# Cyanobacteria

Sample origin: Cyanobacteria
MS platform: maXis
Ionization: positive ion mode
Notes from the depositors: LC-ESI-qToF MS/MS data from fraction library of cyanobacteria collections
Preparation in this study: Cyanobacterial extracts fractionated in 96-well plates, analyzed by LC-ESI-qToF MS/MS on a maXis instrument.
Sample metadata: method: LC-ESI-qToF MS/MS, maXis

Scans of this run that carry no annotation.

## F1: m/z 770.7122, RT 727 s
95.085=3
123.115=4
135.119=3
145.050=3
149.133=3
185.045=4
187.149=3
201.075=4
203.050=4
239.233=5
243.083=7
257.248=5
261.219=3
313.228=3
313.274=18
335.259=10
336.256=3
337.272=3
475.316=9
497.307=100
498.309=12
498.418=3
519.292=47
520.291=7
573.489=4
591.500=4
613.474=3
767.704=4

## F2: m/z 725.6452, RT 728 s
101.114=4
107.984=4
131.067=3
139.064=6
173.181=4
214.120=5
269.195=4
276.311=3
302.272=5
353.341=4
366.360=7
370.109=4
373.178=4
395.308=3
423.347=4
425.447=6
469.352=3
473.408=4
489.387=4
490.951=4
516.477=3
685.556=12
686.566=8
687.555=4
705.618=4
723.629=7
723.698=5
725.645=100

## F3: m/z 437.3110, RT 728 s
87.066=10
141.154=15
249.185=9
286.844=9
297.341=11
299.087=10
321.193=11
358.673=11
435.283=7
435.301=12
435.359=11
437.313=100

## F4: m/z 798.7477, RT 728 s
203.086=27
213.018=24
229.023=31
239.150=26
257.153=26
257.245=26
259.982=24
278.227=29
279.243=25
294.195=26
297.286=29
307.237=45
443.451=27
494.668=37
495.376=62
496.385=51
520.392=29
523.289=32
523.422=42
525.572=24
558.529=26
585.509=41
617.638=25
713.500=28
727.586=26
796.151=25
796.665=25
798.755=100

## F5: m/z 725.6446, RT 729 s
146.170=29
183.167=37
191.189=32
199.164=31
222.172=29
227.037=35
235.207=33
259.303=34
315.068=29
366.427=49
395.379=50
413.404=29
426.505=29
429.478=29
521.565=41
588.628=29
591.747=30
611.878=31
623.767=30
660.165=31
666.131=45
685.675=100
686.685=36
721.723=84
722.731=45
723.818=67
724.112=40
725.642=45

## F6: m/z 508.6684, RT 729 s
159.016=54
171.120=50
266.187=43
273.232=39
348.912=49
441.445=83
467.663=39
505.515=31
505.964=40
506.492=59
506.703=38
506.742=100

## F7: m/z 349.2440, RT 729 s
183.057=44
291.681=62
310.127=57
347.258=57
347.339=68
347.375=100

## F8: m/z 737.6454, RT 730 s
111.153=16
145.101=16
159.139=17
195.250=17
251.316=15
279.290=24
281.309=14
431.078=27
443.416=14
463.542=33
468.416=16
469.440=100
470.446=26
475.543=15
494.745=25
495.737=23
505.512=14
508.569=15
509.487=37
512.499=16
529.566=32
531.397=15
534.683=15
554.647=15
673.558=16
735.678=21
735.749=40
735.825=37

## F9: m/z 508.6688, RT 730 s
243.217=62
287.245=72
304.999=66
328.373=97
371.295=100
397.382=66
424.280=64
435.363=59
438.384=67
440.299=57
476.967=72
490.657=57
503.848=61
505.386=59
505.536=57
506.456=64
506.689=66
506.737=97

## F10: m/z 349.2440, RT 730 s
301.284=48
318.284=61
347.254=41
347.307=45
347.371=100

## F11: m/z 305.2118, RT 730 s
129.133=65
150.162=64
175.135=63
259.276=69
276.263=51
303.212=53
303.253=100
303.297=65

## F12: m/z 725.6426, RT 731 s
106.993=21
147.136=14
153.101=16
159.019=12
165.151=15
177.174=15
235.249=15
301.063=15
311.369=12
427.479=13
441.461=13
442.067=12
451.534=13
491.456=13
535.489=12
557.238=12
569.536=24
658.676=15
659.601=14
660.998=12
663.333=12
685.672=100
686.677=30
687.675=22
688.680=12
707.401=17
721.748=12
723.849=26

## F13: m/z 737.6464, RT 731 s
95.115=7
127.085=7
135.165=9
145.101=7
195.241=12
243.165=11
279.219=6
279.291=10
285.338=7
313.367=6
325.387=9
328.308=6
396.347=6
431.065=8
432.060=8
463.540=8
469.440=100
470.442=39
485.525=7
494.736=20
495.741=9
509.485=26
510.496=9
529.580=12
570.657=7
733.806=10
735.790=13
735.863=12

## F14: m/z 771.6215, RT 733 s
91.014=37
108.124=100
141.152=41
147.183=34
159.027=61
185.001=40
227.044=91
229.049=34
333.338=42
344.256=37
351.253=31
363.077=33
381.381=32
431.103=80
467.716=33
473.263=46
474.252=31
474.283=40
497.508=49
520.523=34
523.598=31
583.593=39
605.417=31
613.717=35
759.263=35
768.654=33
768.952=32
769.803=32

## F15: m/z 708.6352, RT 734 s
383.321=4
439.412=24
440.415=7
441.410=2
495.500=100
496.501=38
497.508=4
498.514=4
551.591=64
552.593=20
553.593=3
607.678=18
608.680=10
609.680=3
663.768=71
664.770=31
665.776=11
687.789=3
705.871=2
706.840=2

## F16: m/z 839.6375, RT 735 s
173.159=37
174.161=9
178.194=9
179.213=11
196.216=9
201.038=9
225.197=9
227.058=47
274.319=9
302.352=10
353.424=9
363.096=9
453.741=9
465.120=10
490.533=11
559.193=12
581.503=9
583.530=55
584.533=18
587.571=10
615.788=14
616.804=10
627.757=10
695.836=10
775.902=20
823.935=10
837.078=12
837.872=100

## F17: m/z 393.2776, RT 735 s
107.000=58
159.037=60
218.226=55
227.062=94
262.314=58
277.255=79
319.294=70
391.379=45
391.442=100

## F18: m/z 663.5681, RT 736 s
155.107=11
283.320=11
311.359=10
327.151=18
343.407=10
355.307=9
363.012=13
383.229=20
393.033=10
427.691=16
431.015=9
439.309=56
440.317=23
441.314=12
462.396=9
495.383=100
495.451=11
496.389=42
497.388=17
500.367=9
529.165=16
551.458=30
607.533=38
608.535=19
609.531=10
643.707=10
661.617=19
661.706=16

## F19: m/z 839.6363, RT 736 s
107.074=8
156.145=8
173.119=100
177.192=8
227.001=22
261.283=8
295.002=8
302.301=8
313.353=8
329.098=11
355.379=8
504.990=9
515.474=11
535.088=9
543.584=9
556.352=8
581.380=22
583.393=23
584.397=23
611.435=8
615.642=23
616.644=18
617.658=14
774.565=8
835.769=8
837.673=57
837.786=12
837.859=14

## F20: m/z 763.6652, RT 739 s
99.088=24
102.125=24
133.105=25
196.154=23
208.216=26
211.207=41
223.080=24
243.091=45
278.228=25
377.342=24
399.201=24
461.298=26
469.276=47
483.290=100
484.290=24
486.321=29
495.265=31
521.314=23
522.325=27
533.236=23
537.340=23
552.334=36
663.455=38
664.432=26
685.433=26
714.449=24
759.721=25
761.614=36

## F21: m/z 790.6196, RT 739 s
122.093=32
123.101=19
125.105=20
128.140=17
129.074=19
130.158=59
145.048=17
165.047=19
177.150=16
230.995=28
232.990=16
248.995=30
293.243=17
325.234=47
325.330=20
327.235=17
335.261=32
353.266=59
463.266=19
488.876=18
551.251=20
563.466=100
564.466=35
565.480=34
605.475=17
709.386=21
709.431=18
790.615=38

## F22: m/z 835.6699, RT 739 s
172.129=6
173.078=100
174.078=17
175.121=6
176.122=7
223.208=8
301.206=10
323.034=7
329.080=7
330.035=7
415.252=7
479.399=6
480.349=6
495.541=6
555.230=9
556.236=12
566.894=9
583.253=47
584.247=6
585.252=6
634.876=6
686.426=9
702.861=9
711.523=7
763.529=9
764.547=9
832.650=6
833.644=6

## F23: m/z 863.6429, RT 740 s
198.132=6
201.105=6
228.119=6
261.154=5
314.329=6
391.407=6
441.349=6
452.452=7
538.414=5
573.569=7
583.356=28
584.347=7
585.359=6
585.552=6
605.558=6
607.360=12
609.362=12
639.595=6
714.625=6
822.550=8
859.697=12
859.850=7
860.690=11
860.839=18
861.692=11
861.756=12
861.844=6
863.639=100

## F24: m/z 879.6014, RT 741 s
189.222=5
214.179=7
217.180=42
242.095=6
266.057=8
306.291=6
320.993=6
363.046=5
409.421=6
494.738=5
534.580=6
555.417=10
563.651=7
566.670=7
583.458=18
606.437=5
610.488=7
749.774=8
777.856=7
811.747=100
812.749=55
813.761=14
814.759=9
844.422=5
877.054=8
877.465=5
877.971=6
878.070=7

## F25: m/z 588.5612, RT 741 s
227.026=40
313.386=40
347.383=40
348.375=72
349.382=41
385.308=58
390.121=44
506.746=39
520.054=49
524.485=42
525.468=100
532.763=44
536.188=46
540.639=42
540.727=47
555.068=44
585.696=43
586.579=51
586.734=64

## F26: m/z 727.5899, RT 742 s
685.678=100
686.682=41
687.683=15
688.689=3
725.764=4

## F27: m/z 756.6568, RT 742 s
177.175=57
243.258=68
286.340=46
299.306=48
299.364=59
305.286=44
325.380=40
393.454=40
411.482=45
424.393=40
501.486=44
502.507=42
508.472=44
573.707=43
608.139=43
625.724=44
655.853=40
663.692=64
671.353=43
685.673=90
686.672=54
688.161=43
690.089=46
711.638=71
712.637=100
713.632=58
754.912=55
754.980=54

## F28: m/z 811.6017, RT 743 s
146.177=31
147.177=8
150.190=9
189.097=7
271.099=16
272.095=6
291.307=6
292.340=7
301.335=10
327.143=6
329.166=7
353.413=9
481.529=9
501.553=9
555.454=75
556.457=24
557.451=8
583.498=100
584.499=21
585.491=16
589.729=7
601.681=7
607.644=7
678.708=7
711.823=8
796.951=7
809.789=15
809.975=10

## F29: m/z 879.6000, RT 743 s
159.170=6
217.192=9
219.191=6
237.193=6
266.069=7
301.346=6
387.343=6
459.427=6
494.778=10
499.544=6
523.711=6
543.672=6
555.452=16
556.456=9
575.757=8
583.498=19
584.494=15
810.201=6
811.798=100
812.802=37
813.802=28
813.883=6
814.431=7
814.803=6
876.485=6
877.848=7
877.957=8
878.007=9

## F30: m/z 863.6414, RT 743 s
138.177=20
181.122=27
326.339=17
329.164=18
335.386=17
355.285=18
363.071=20
373.368=18
377.422=20
477.558=19
505.546=28
572.690=20
577.659=17
583.493=100
584.495=28
607.503=24
609.514=30
616.917=17
646.770=16
689.876=16
798.833=17
859.482=16
859.906=21
860.058=37
860.900=31
861.060=73
861.916=23
862.031=37

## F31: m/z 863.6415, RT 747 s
101.979=2
147.004=3
180.184=3
226.993=3
233.271=3
258.971=3
293.015=2
301.267=4
313.210=3
469.351=3
583.352=17
584.357=3
607.355=6
608.363=4
609.364=4
735.640=3
753.479=3
801.688=3
838.692=3
859.682=4
859.840=9
860.684=3
860.718=3
860.851=14
861.645=3
861.688=4
861.844=7
863.641=100

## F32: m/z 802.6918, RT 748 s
146.139=13
158.991=25
226.987=13
313.319=12
357.351=12
365.227=13
430.988=14
446.205=12
466.488=14
476.414=18
481.359=16
497.392=50
498.402=19
545.404=18
558.517=19
559.510=14
559.543=13
589.543=14
639.612=13
662.940=13
737.647=23
738.645=32
759.643=19
799.622=17
799.669=13
799.792=18
800.778=18
802.696=100

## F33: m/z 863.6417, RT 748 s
226.988=4
271.034=3
301.265=4
313.321=3
329.092=4
377.334=3
479.495=4
535.485=3
570.426=3
583.354=24
584.363=4
585.353=3
589.264=3
607.359=9
608.369=4
609.371=10
610.378=8
611.378=3
641.627=3
757.721=3
801.686=5
859.684=5
859.849=9
860.847=11
861.637=4
861.804=4
861.862=9
863.645=100

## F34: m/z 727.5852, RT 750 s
145.085=7
184.922=9
216.955=9
221.200=8
254.216=9
284.859=7
303.240=8
307.269=7
366.363=7
457.029=10
508.584=7
548.643=8
557.560=8
586.355=7
592.905=10
595.003=8
600.602=7
648.484=9
657.495=11
664.573=8
685.556=100
686.558=47
691.552=8
696.086=8
696.139=7
698.630=11
725.649=9
727.590=57
